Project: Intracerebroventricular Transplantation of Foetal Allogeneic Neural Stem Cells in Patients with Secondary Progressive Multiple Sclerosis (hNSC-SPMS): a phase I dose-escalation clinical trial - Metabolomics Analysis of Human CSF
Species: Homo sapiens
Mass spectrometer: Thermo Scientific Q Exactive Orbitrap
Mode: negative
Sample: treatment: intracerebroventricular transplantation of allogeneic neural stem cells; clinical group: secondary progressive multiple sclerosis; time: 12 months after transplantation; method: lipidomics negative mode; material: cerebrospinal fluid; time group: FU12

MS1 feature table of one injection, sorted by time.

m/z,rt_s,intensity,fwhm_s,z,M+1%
257.1510,238,1.4e4,87,-,-
453.2717,238,1.3e4,60,-,-
524.1123,238,1.2e4,23,-,-
501.0883,238,1.0e4,22,-,-
454.1725,238,9.8e3,12,-,-
234.1249,238,9.7e3,27,-,-
231.1432,238,9.5e3,10,-,-
131.0702,238,9.5e3,42,-,-
171.0657,238,9.2e3,7,-,-
1097.9554,238,9.2e3,6,-,-
1016.8542,238,7.8e3,3,-,-
179.9913,238,7.8e3,6,-,-
156.9801,238,7.5e3,2,-,-
182.1180,239,7.8e3,7,-,-
171.0142,239,7.7e3,5,-,-
365.1645,240,1.7e4,75,-,-
344.0390,240,1.2e4,3,-,-
257.1761,240,9.3e3,3,-,-
279.1718,240,8.2e3,3,-,-
226.1083,240,8.2e3,6,-,-
214.1892,240,7.7e3,7,-,-
1073.8458,240,7.3e3,4,-,-
126.0549,240,1.1e4,79,-,-
202.1445,240,7.8e3,3,-,-
990.8382,240,7.7e3,11,-,-
585.2864,240,6.6e3,5,-,-
162.0664,240,8.2e3,6,-,-
235.1452,241,9.3e3,16,-,-
147.0554,241,8.7e3,12,-,-
201.1128,241,8.4e3,3,-,-
341.2084,241,7.8e3,6,-,-
245.1509,241,7.7e3,6,-,-
403.0006,241,7.3e3,4,-,-
231.1348,242,2.3e4,64,-,-
647.1299,242,9.7e3,11,-,-
194.1182,242,8.6e3,10,-,-
478.2944,242,8.5e3,3,-,-
1017.8570,242,7.7e3,4,-,-
253.1560,242,9.6e3,24,-,-
250.1451,242,9.5e3,7,-,-
455.2025,242,9.0e3,4,-,-
175.0969,242,8.4e3,6,-,-
283.2284,242,8.1e3,4,-,-
219.8453,242,7.9e3,5,-,-
597.1006,242,7.6e3,4,-,-
232.9649,243,2.1e4,49,-,-
189.9790,243,1.4e4,61,-,-
199.0973,243,9.5e3,14,-,-
208.0976,243,7.5e3,5,-,-
188.0923,243,7.3e3,4,-,-
464.2376,243,9.2e3,15,-,-
956.8629,243,8.1e3,11,-,-
165.9391,243,7.7e3,5,-,-
207.0107,244,1.9e4,62,-,-
292.0258,244,1.6e4,23,-,-
142.0499,244,8.2e3,8,-,-
148.0507,244,7.8e3,4,-,-
747.1370,244,7.7e3,8,-,-
279.2334,244,7.6e3,5,-,-
242.1399,244,7.5e3,4,-,-
143.0816,244,7.4e3,3,-,-
192.0773,244,7.2e3,4,-,-
173.0925,244,2.5e4,69,-,-
478.2172,244,1.1e4,14,-,-
418.1960,244,1.0e4,8,-,-
231.1433,244,9.8e3,4,-,-
243.1797,244,9.0e3,4,-,-
225.1858,244,8.7e3,14,-,-
432.1246,244,8.3e3,5,-,-
140.0819,244,8.0e3,6,-,-
212.0926,244,7.6e3,3,-,-
188.0825,244,7.4e3,4,-,-
194.0818,244,7.2e3,4,-,-
199.0458,244,7.1e3,4,-,-
198.1244,245,9.9e3,11,-,-
226.1083,245,9.7e3,12,-,-
239.1588,245,9.5e3,13,-,-
253.0755,245,8.6e3,4,-,-
503.2030,245,7.5e3,6,-,-
214.1084,245,1.0e4,3,-,-
215.0926,245,9.2e3,8,-,-
215.1287,245,8.6e3,18,-,-
497.1680,245,8.6e3,9,-,-
298.1568,245,8.4e3,3,-,-
279.1719,245,7.5e3,5,-,-
261.1458,245,1.7e4,70,-,-
330.9839,245,1.1e4,10,-,-
189.1028,245,8.7e3,8,-,-
279.1639,245,8.5e3,6,-,-
139.0502,245,7.7e3,7,-,-
171.0768,246,1.2e4,54,-,-
448.0651,246,1.1e4,12,-,-
301.0240,246,1.0e4,8,-,-
445.2400,246,8.8e3,14,-,-
704.5983,246,8.1e3,3,-,-
574.1103,246,6.6e3,6,-,-
1098.9584,246,9.0e3,7,-,-
239.2016,246,8.3e3,5,-,-
279.0396,246,8.1e3,6,-,-
238.1449,247,7.3e3,4,-,-
145.0860,247,1.1e4,29,-,-
152.0820,247,9.9e3,31,-,-
243.1352,247,9.8e3,23,-,-
231.0905,247,9.6e3,17,-,-
990.8383,247,8.9e3,3,-,-
201.1128,247,7.9e3,7,-,-
473.2185,247,7.9e3,2,-,-
860.7105,247,6.1e3,2,-,-
175.0870,247,8.8e3,17,-,-
171.0142,247,8.6e3,3,-,-
202.0982,247,8.4e3,9,-,-
579.3578,247,8.1e3,4,-,-
175.1333,247,7.6e3,4,-,-
438.8281,247,6.5e3,4,-,-
292.0618,248,2.0e4,37,-,-
142.0499,248,8.1e3,4,-,-
257.1760,248,7.5e3,5,-,-
180.1135,248,8.5e3,3,-,-
259.1218,248,8.1e3,13,-,-
284.1702,248,6.9e3,3,-,-
223.1086,249,9.2e3,15,-,-
179.9913,249,7.9e3,7,-,-
454.1725,249,8.8e3,4,-,-
182.1180,250,9.3e3,14,-,-
194.9813,250,8.3e3,5,-,-
243.1796,250,9.1e3,4,-,-
991.8360,250,9.1e3,4,-,-
196.1087,250,8.7e3,11,-,-
438.1774,250,8.5e3,3,-,-
217.1191,251,1.7e4,47,-,-
214.1083,251,8.3e3,3,-,-
184.1337,251,8.2e3,15,-,-
187.1334,251,9.9e3,7,-,-
762.3945,251,8.6e3,3,-,-
418.1960,251,8.4e3,8,-,-
160.0971,251,1.1e4,12,-,-
213.1130,251,9.6e3,4,-,-
188.0824,251,8.7e3,5,-,-
165.9391,251,7.5e3,6,-,-
502.2087,252,8.7e3,10,-,-
1016.8542,252,8.3e3,5,-,-
455.2027,252,8.3e3,5,-,-
265.1561,252,8.3e3,7,-,-
481.3025,252,8.2e3,5,-,-
267.1718,252,1.4e4,19,-,-
202.0982,252,1.1e4,6,-,-
478.2943,252,8.3e3,6,-,-
155.0705,252,7.6e3,3,-,-
135.0441,252,7.2e3,4,-,-
223.3768,253,1.6e4,8,-,-
205.0979,253,8.6e3,8,-,-
251.1403,253,8.3e3,4,-,-
255.1718,253,8.0e3,3,-,-
1017.8572,253,1.2e4,7,-,-
159.0767,254,1.7e4,51,-,-
135.0553,254,9.5e3,9,-,-
194.0930,254,9.1e3,11,-,-
139.0502,254,8.1e3,4,-,-
197.1178,254,8.0e3,11,-,-
142.0863,254,8.0e3,31,-,-
290.9694,254,7.3e3,3,-,-
240.1242,254,7.2e3,3,-,-
212.0926,254,7.1e3,3,-,-
471.3004,254,1.4e4,72,-,-
171.0657,254,9.6e3,14,-,-
223.1198,254,8.4e3,6,-,-
371.1572,255,1.1e4,53,-,-
955.8629,255,2.6e4,35,1,38
242.1399,255,1.1e4,8,-,-
330.2919,255,1.1e4,35,-,-
169.0862,255,1.1e4,62,-,-
391.1922,255,9.4e3,5,-,-
300.0443,255,9.3e3,16,-,-
201.1128,255,9.2e3,2,-,-
554.3469,255,1.2e4,48,-,-
340.2036,256,1.2e4,40,-,-
195.0771,256,1.1e4,41,-,-
762.3951,256,9.8e3,4,-,-
279.1638,256,9.9e3,8,-,-
228.1111,256,9.6e3,4,-,-
989.8359,257,1.3e4,33,1,79
475.3833,257,1.1e4,8,-,-
1013.8806,257,9.0e3,7,-,-
445.2400,257,1.2e4,6,-,-
250.1451,257,9.3e3,11,-,-
407.2659,258,4.9e4,76,1,26
747.1379,258,1.0e4,5,-,-
203.0592,258,9.3e3,13,-,-
221.8424,258,7.3e3,6,-,-
953.8595,258,7.1e4,35,1,72
467.2871,258,3.3e4,74,1,33
157.9074,258,4.5e4,54,-,-
302.1482,258,1.4e4,58,-,-
680.5510,258,1.4e4,30,-,-
221.0669,258,1.3e4,57,-,-
197.8075,258,1.1e4,13,-,-
147.0554,258,6.8e3,4,-,-
329.2886,259,5.3e4,62,-,-
239.0768,259,5.1e4,71,-,-
171.8879,259,2.4e4,43,-,-
281.1250,259,1.7e4,57,-,-
237.9927,259,1.1e4,29,-,-
221.0489,259,9.9e3,3,-,-
186.9241,259,9.2e3,19,-,-
719.1500,259,9.2e3,9,-,-
288.0311,259,6.4e4,66,-,-
166.9930,259,3.4e4,89,-,-
343.1920,259,1.8e4,48,-,-
173.8850,259,1.8e4,46,-,-
159.9046,259,1.2e4,46,-,-
306.2010,259,1.2e4,34,-,-
548.4251,259,1.1e4,38,-,-
161.9128,259,8.4e3,3,-,-
159.9780,259,8.1e3,5,-,-
295.2282,259,8.1e3,5,-,-
481.3025,259,7.8e3,7,-,-
375.2941,260,6.3e4,45,-,-
443.2428,260,2.1e4,62,-,-
137.0266,260,1.5e4,92,-,-
704.5989,260,1.1e4,20,-,-
339.3272,260,1.0e4,26,-,-
199.0973,260,9.7e3,28,-,-
385.1730,260,8.6e3,4,-,-
153.0217,260,7.8e3,3,-,-
325.1848,260,8.6e4,67,-,-
297.1533,260,3.9e4,64,-,-
572.1127,260,1.6e4,30,-,-
705.5723,260,1.4e4,29,-,-
285.2711,260,1.2e4,85,-,-
534.3547,260,1.2e4,50,-,-
429.1244,260,1.1e4,6,-,-
695.3004,260,8.7e3,11,-,-
305.1978,261,7.6e4,66,-,-
206.9742,261,3.4e4,40,-,-
1027.8962,261,1.5e4,37,-,-
647.1304,261,1.4e4,29,-,-
455.2024,261,1.4e4,26,-,-
1098.9580,261,1.3e4,19,-,-
243.0536,261,9.2e3,2,-,-
364.9887,261,8.3e3,6,-,-
207.1387,261,7.9e3,3,-,-
438.8276,261,6.9e3,10,-,-
478.2533,261,6.1e4,57,1,20
155.9102,261,5.3e4,51,-,-
198.9072,261,4.4e4,51,-,-
365.2662,261,2.2e4,28,-,-
376.2972,261,1.6e4,30,-,-
391.3165,261,1.6e4,28,-,-
512.2375,261,1.4e4,49,-,-
655.1600,261,1.3e4,30,-,-
283.2285,261,8.9e3,6,-,-
512.3621,261,8.1e3,5,-,-
535.4067,262,1.6e4,26,-,-
597.1003,262,9.8e3,15,-,-
473.2187,262,9.1e3,15,-,-
859.7077,262,9.0e3,10,-,-
412.1620,262,4.6e4,35,-,-
309.1747,262,1.4e4,64,-,-
618.4853,262,1.2e4,29,-,-
425.2766,262,1.1e4,25,-,-
743.3809,262,9.5e3,4,-,-
320.9976,262,9.3e3,9,-,-
511.3588,263,2.2e4,34,-,-
232.9752,263,1.3e4,39,-,-
1097.9560,263,1.2e4,28,-,-
643.5763,263,1.0e4,30,-,-
449.2949,263,9.6e3,4,-,-
225.1495,263,8.9e3,4,-,-
646.1318,263,1.4e4,28,-,-
300.0443,263,1.0e4,12,-,-
298.1568,263,9.0e3,7,-,-
183.1384,263,8.1e3,5,-,-
179.9913,263,8.0e3,3,-,-
168.9134,263,1.0e4,25,-,-
585.2860,263,1.0e4,6,-,-
388.1772,263,8.8e3,4,-,-
431.0331,263,8.6e3,4,-,-
297.2802,263,7.7e3,8,-,-
1028.8988,264,1.5e4,33,-,-
289.0322,264,1.1e4,9,-,-
478.2939,264,9.5e3,2,-,-
177.1027,264,8.3e3,8,-,-
501.2057,264,3.9e4,31,-,-
205.0900,264,1.5e4,67,-,-
236.9852,264,1.3e4,25,-,-
207.1387,264,1.1e4,17,-,-
773.6349,264,9.3e3,10,-,-
243.0535,264,8.9e3,6,-,-
445.2398,264,8.3e3,3,-,-
160.9730,264,6.9e3,3,-,-
311.1692,265,9.2e4,69,-,-
222.9522,265,1.3e4,37,-,-
581.1410,265,1.2e4,22,-,-
165.9391,265,1.1e4,8,-,-
330.0236,265,8.1e3,4,-,-
305.0234,265,4.3e4,35,-,-
453.1694,265,3.8e4,64,-,-
154.9329,265,1.6e4,28,-,-
455.1658,265,1.4e4,59,-,-
365.2190,265,1.2e4,49,-,-
214.1892,265,1.2e4,8,-,-
574.1102,265,9.8e3,26,-,-
215.1287,265,8.5e3,13,-,-
265.1483,266,5.5e4,64,-,-
181.0534,266,1.5e4,44,-,-
551.0333,266,1.3e4,30,-,-
161.9128,266,9.7e3,14,-,-
200.1288,266,8.1e3,6,-,-
306.9393,266,7.9e3,5,-,-
301.1449,266,6.3e4,68,-,-
312.1727,266,2.3e4,45,-,-
209.0852,266,1.3e4,54,-,-
239.1588,266,1.3e4,36,-,-
582.3784,266,9.4e3,9,-,-
198.8394,266,8.7e3,3,-,-
146.0237,266,8.5e3,2,-,-
463.1981,266,8.1e3,5,-,-
162.8416,266,7.7e3,5,-,-
353.2007,266,7.7e3,3,-,-
526.2534,266,5.6e4,66,-,-
511.2343,266,4.0e4,64,-,-
235.9738,266,3.9e4,31,-,-
376.1856,266,1.7e4,60,-,-
567.2972,266,1.5e4,68,-,-
649.0103,266,1.2e4,12,-,-
719.1503,266,1.0e4,4,-,-
717.6140,266,8.8e3,5,-,-
330.2917,266,8.5e3,2,-,-
285.1136,266,8.4e3,13,-,-
161.0712,266,6.7e3,4,-,-
278.1882,267,1.7e4,57,-,-
357.1417,267,1.4e4,57,-,-
200.9042,267,1.3e4,52,-,-
307.1949,267,1.3e4,52,-,-
192.9945,267,1.0e4,21,-,-
367.3586,267,9.1e3,11,-,-
203.0593,267,9.0e3,13,-,-
285.2076,267,8.2e3,8,-,-
242.1762,267,5.8e4,80,-,-
477.2139,267,3.5e4,43,-,-
453.2057,267,3.2e4,31,-,-
761.3911,267,1.8e4,35,-,-
299.2594,267,1.8e4,75,-,-
397.2449,267,1.5e4,29,-,-
265.9475,267,1.3e4,49,-,-
221.8423,267,1.0e4,8,-,-
334.9708,267,8.6e3,8,-,-
283.2284,267,8.6e3,10,-,-
859.7073,267,8.4e3,3,-,-
469.0298,268,1.8e4,33,-,-
501.0876,268,1.4e4,31,-,-
582.1050,268,8.3e3,4,-,-
167.0193,268,7.4e3,5,-,-
277.1846,268,1.0e5,65,-,-
126.9039,268,3.3e4,64,-,-
293.1802,268,2.4e4,59,-,-
567.0068,268,1.4e4,26,-,-
464.2377,268,1.3e4,35,-,-
241.1194,268,9.4e3,5,-,-
425.0539,268,8.9e3,6,-,-
130.8881,268,8.3e3,11,-,-
392.0744,268,7.9e3,2,-,-
1267.1465,268,6.7e3,3,-,-
573.1096,269,2.1e4,35,-,-
454.1725,269,1.1e4,27,-,-
597.1005,269,8.9e3,6,-,-
773.6347,269,7.8e3,5,-,-
326.1882,269,1.9e4,54,-,-
177.0168,269,9.4e3,22,-,-
283.1920,269,8.3e3,10,-,-
286.0006,270,1.0e4,18,-,-
191.0821,270,8.5e3,6,-,-
210.1245,270,6.6e3,3,-,-
339.2004,270,5.2e4,67,-,-
227.1077,270,4.4e4,72,-,-
263.9502,270,3.6e4,30,-,-
152.9357,270,2.0e4,30,-,-
438.1773,270,1.5e4,27,-,-
502.2088,270,1.3e4,26,-,-
239.2016,270,1.0e4,17,-,-
145.0860,270,9.1e3,9,-,-
373.2009,270,8.4e3,4,-,-
289.0330,270,8.2e3,6,-,-
391.1921,270,8.0e3,10,-,-
244.1555,270,7.4e3,3,-,-
422.1912,270,4.2e4,66,-,-
165.0581,270,1.7e4,61,-,-
290.9694,270,1.1e4,24,-,-
306.9391,270,8.9e3,5,-,-
330.0236,270,8.3e3,4,-,-
702.5431,270,7.3e3,4,-,-
273.9790,271,2.6e4,57,-,-
225.1496,271,7.8e3,6,-,-
165.8365,271,7.5e3,3,-,-
503.2022,271,1.3e4,32,-,-
330.2918,271,8.6e3,8,-,-
417.1926,272,4.1e4,34,-,-
211.9529,272,2.9e4,46,-,-
288.9958,272,2.1e4,32,-,-
243.8995,272,9.4e3,23,-,-
